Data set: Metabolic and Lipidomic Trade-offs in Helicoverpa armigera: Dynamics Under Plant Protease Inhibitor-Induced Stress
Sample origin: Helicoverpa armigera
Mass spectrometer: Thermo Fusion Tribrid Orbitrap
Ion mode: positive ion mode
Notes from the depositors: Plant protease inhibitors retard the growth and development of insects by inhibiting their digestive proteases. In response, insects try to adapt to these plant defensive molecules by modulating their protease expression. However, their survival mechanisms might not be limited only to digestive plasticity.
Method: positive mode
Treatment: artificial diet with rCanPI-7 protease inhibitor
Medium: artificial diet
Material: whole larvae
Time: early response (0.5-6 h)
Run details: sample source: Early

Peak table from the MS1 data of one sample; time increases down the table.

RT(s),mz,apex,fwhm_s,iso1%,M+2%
164,330.353,1.8e5,11,-,-
164,816.622,1.5e5,14,43,-
164,545.327,1.3e5,23,-,-
164,328.561,1.1e5,12,-,-
164,332.122,1.1e5,9,-,-
164,275.199,1.0e5,21,-,-
164,1050.587,9.6e4,13,73,-
164,394.314,8.6e4,9,-,-
166,485.286,4.8e5,14,-,-
166,590.241,1.6e5,20,-,-
166,411.248,1.5e5,12,-,-
166,352.316,1.3e5,13,-,-
166,397.303,1.2e5,18,39,-
166,590.423,8.0e4,12,-,-
168,395.274,6.3e5,12,23,-
168,509.276,5.7e5,18,33,-
168,507.268,2.6e5,12,-,-
168,860.534,2.5e5,13,46,-
168,611.309,2.0e5,21,-,-
168,1058.645,1.7e5,12,59,-
168,530.318,1.7e5,25,-,-
168,678.292,1.1e5,14,-,-
168,453.267,9.7e4,30,-,-
168,523.242,8.9e4,11,-,-
168,600.276,6.5e4,11,-,-
168,431.232,4.9e4,9,-,-
168,746.279,4.8e4,7,-,-
169,532.352,1.1e6,20,36,25
169,531.332,4.1e5,16,33,-
169,539.316,3.9e5,11,33,-
169,506.417,3.5e5,14,34,-
169,379.245,2.1e5,16,-,-
169,319.222,1.8e5,11,-,-
169,518.337,1.4e5,12,-,-
169,525.250,1.2e5,16,-,-
169,316.282,1.1e5,27,-,-
169,924.495,1.1e5,9,81,-
169,555.289,9.5e4,9,-,-
169,546.397,9.3e4,18,-,-
169,568.333,8.6e4,20,-,-
169,489.312,7.6e4,27,-,-
169,322.272,7.1e4,7,-,-
169,281.246,5.4e4,23,-,-
169,428.241,4.5e4,13,-,-
171,400.209,6.6e5,13,24,-
171,353.264,5.2e5,11,20,-
171,326.376,1.7e5,13,26,-
171,401.227,1.6e5,11,-,-
171,383.183,1.0e5,13,-,-
171,805.510,8.2e4,9,52,-
171,902.512,7.7e4,7,-,-
171,409.191,5.6e4,16,-,-
171,499.323,4.6e4,9,-,-
173,279.230,7.5e5,20,20,-
173,297.240,4.6e5,21,22,-
173,300.324,3.4e5,16,27,-
173,341.204,1.2e5,18,-,-
173,789.983,1.2e5,14,-,-
173,303.306,5.8e4,13,-,-
175,328.282,9.6e5,13,19,-
175,502.370,1.3e5,11,-,-
175,878.513,1.3e5,9,44,-
175,272.257,1.2e5,14,-,-
175,287.220,1.1e5,30,-,-
175,1034.645,1.1e5,11,-,-
175,900.494,1.0e5,11,-,-
175,458.345,9.2e4,14,28,-
175,896.557,6.9e4,13,-,-
175,890.604,6.5e4,14,-,-
175,848.593,6.2e4,13,-,-
175,444.402,6.1e4,13,-,-
175,746.558,5.4e4,27,-,-
175,772.596,5.2e4,14,-,-
175,812.537,4.9e4,13,-,-
175,474.399,4.8e4,25,-,-
175,531.258,4.5e4,25,-,-
177,1037.648,9.5e5,13,53,-
177,973.620,6.0e5,13,53,14
177,836.534,4.5e5,11,34,-
177,374.257,3.7e5,13,39,-
177,777.984,3.5e5,11,100,-
177,995.601,2.9e5,13,53,-
177,327.335,2.5e5,14,23,-
177,1017.583,2.3e5,11,-,-
177,825.664,2.1e5,11,49,-
177,499.631,1.7e5,13,-,-
177,1004.604,1.7e5,16,-,-
177,982.624,1.5e5,14,64,-
177,493.075,1.5e5,13,-,-
177,580.289,1.3e5,14,29,-
177,926.615,9.6e4,14,-,-
177,555.350,9.3e4,20,-,-
177,603.296,8.5e4,14,-,-
177,518.821,7.9e4,14,-,-
177,445.285,6.9e4,20,-,-
177,439.362,6.8e4,14,-,-
177,830.525,4.8e4,11,-,-
177,1016.622,4.7e4,9,-,-
177,438.376,4.7e4,18,-,-
177,429.086,4.5e4,27,-,-
178,400.376,1.2e6,20,33,3
178,478.326,5.8e5,11,32,-
178,765.983,5.6e5,9,60,-
178,497.318,3.2e5,11,-,-
178,781.639,1.9e5,11,-,-
178,313.272,1.9e5,21,26,-
178,654.293,1.5e5,16,42,-
178,799.977,1.1e5,9,59,-
178,790.485,1.0e5,11,-,-
178,602.280,8.9e4,11,-,-
178,1016.117,8.2e4,9,-,-
178,767.952,8.1e4,7,-,-
178,467.298,8.1e4,32,-,-
178,949.620,7.4e4,11,-,-
178,261.219,6.8e4,18,-,-
178,651.442,6.4e4,14,-,-
178,445.245,6.2e4,11,-,-
178,1105.635,6.0e4,11,-,-
178,812.479,5.3e4,7,-,-
180,586.306,8.6e5,16,28,-
180,303.215,1.3e5,13,-,-
180,680.476,1.2e5,41,50,-
180,518.296,1.2e5,9,-,-
180,1081.635,9.6e4,9,-,-
180,875.679,9.4e4,13,-,-
180,641.494,8.6e4,13,-,-
180,540.373,7.8e4,14,-,-
180,716.262,6.9e4,13,-,-
180,515.310,6.8e4,9,-,-
180,496.406,6.7e4,13,-,-
182,851.680,2.7e5,11,43,-
182,496.371,1.9e5,14,38,-
182,1018.591,1.7e5,18,-,-
182,496.297,9.7e4,7,-,-
182,576.277,9.5e4,18,-,-
182,1005.609,8.8e4,16,-,-
182,722.280,7.9e4,18,-,-
182,378.332,6.7e4,12,-,-
182,648.276,5.6e4,16,-,-
182,817.569,5.0e4,11,-,-
182,322.293,4.7e4,18,-,-
182,868.526,4.5e4,18,-,-
184,1002.599,9.3e4,11,74,-
184,688.517,8.4e4,16,40,-
186,356.363,9.7e4,12,-,-
186,309.202,4.9e4,14,-,-
187,402.355,1.8e5,11,-,-
187,523.264,1.6e5,11,-,-
187,351.248,1.4e5,13,-,-
187,924.597,9.5e4,7,-,-
187,372.345,8.2e4,13,-,-
187,539.237,6.2e4,11,-,-
187,342.262,5.6e4,11,-,-
187,847.547,5.4e4,23,-,-
187,390.356,5.3e4,9,-,-
187,353.194,4.7e4,23,-,-
189,507.269,6.4e5,9,-,-
189,399.269,3.1e5,7,-,-
189,523.242,2.9e5,9,-,-
189,429.267,2.0e5,9,-,-
189,497.254,8.0e4,5,-,-
189,423.259,7.4e4,7,-,-
189,427.198,6.9e4,7,-,-
189,288.920,6.9e4,25,-,-
191,342.371,5.9e5,13,24,-
191,405.216,2.4e5,13,-,-
191,600.465,2.2e5,25,-,-
191,373.190,1.8e5,14,-,-
191,621.330,1.5e5,13,-,-
193,840.568,8.2e5,9,36,-
193,1063.665,4.2e5,9,68,-
193,950.612,1.9e5,5,-,-
193,831.552,1.8e5,32,-,-
193,1029.616,1.2e5,7,-,-
193,566.390,1.1e5,38,-,-
194,791.998,5.2e5,14,101,-
194,1133.666,4.7e5,9,-,-
194,928.630,4.6e5,9,52,-
194,839.000,4.2e5,9,56,-
194,999.636,3.6e5,12,45,-
194,877.695,2.9e5,18,68,-
194,1099.672,2.8e5,5,124,-
194,1095.158,2.5e5,5,-,-
194,1081.653,2.4e5,14,82,-
194,680.308,2.2e5,14,-,-
194,825.992,1.9e5,11,-,-
194,667.510,1.7e5,25,-,-
194,1062.669,1.6e5,12,-,-
194,846.544,1.3e5,39,-,-
194,658.505,1.2e5,11,-,-
196,1066.180,1.2e6,9,24,-
196,1056.148,6.8e5,18,27,-
196,1054.683,6.5e5,11,137,-
196,541.324,3.9e5,12,-,-
196,328.319,3.9e5,18,26,-
196,1052.671,3.7e5,11,147,-
196,496.358,2.7e5,14,-,-
196,544.835,2.7e5,18,-,-
196,556.438,2.4e5,34,-,-
196,1022.621,2.2e5,12,-,-
